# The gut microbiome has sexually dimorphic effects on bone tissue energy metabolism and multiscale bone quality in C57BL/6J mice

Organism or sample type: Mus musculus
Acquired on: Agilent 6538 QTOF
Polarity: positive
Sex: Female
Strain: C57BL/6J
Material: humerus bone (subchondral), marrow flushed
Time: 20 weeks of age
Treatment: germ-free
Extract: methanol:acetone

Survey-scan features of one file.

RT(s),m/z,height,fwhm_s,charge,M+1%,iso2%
90,289.036,2.4e4,15,-,-,-
90,195.117,1.7e4,23,-,-,-
91,713.437,5.3e5,11,1,39,9
91,736.510,5.0e5,20,-,-,-
91,708.476,3.7e5,11,1,42,10
91,729.410,1.2e5,12,1,37,16
91,738.521,5.2e4,19,1,20,-
91,386.230,1.1e4,20,-,-,-
93,217.164,3.8e4,27,-,-,-
93,217.185,1.9e4,27,-,-,-
95,217.103,8.4e5,29,1,10,2
95,363.155,2.4e4,37,-,-,-
95,465.222,1.0e4,12,-,-,-
95,391.188,9.7e3,12,-,-,-
97,363.189,9.6e3,12,-,-,-
98,766.521,2.2e4,18,1,43,-
98,787.450,7.3e3,7,-,-,-
100,773.440,7.1e4,15,1,47,19
100,771.478,3.9e4,14,1,49,-
100,782.549,2.8e4,23,-,-,-
100,505.172,1.6e4,31,-,-,-
100,795.552,1.0e4,12,-,-,-
101,757.458,4.5e5,12,1,42,11
101,752.509,2.4e5,15,1,42,11
101,825.451,8.2e3,5,-,-,-
101,905.512,7.8e3,14,-,-,-
105,884.586,1.5e4,44,1,53,-
105,641.146,6.5e3,11,-,-,-
106,430.259,8.6e3,18,-,-,-
106,709.134,6.6e3,18,-,-,-
108,550.620,1.0e4,29,-,-,-
108,435.215,9.5e3,12,-,-,-
109,810.551,1.3e4,18,1,50,-
109,838.583,1.1e4,22,-,-,-
109,509.252,8.6e3,19,-,-,-
110,815.500,3.3e4,14,1,45,-
112,801.487,3.4e5,14,1,44,12
112,796.533,1.3e5,15,1,43,12
112,294.932,9.8e3,56,-,-,-
112,819.467,7.2e3,15,-,-,-
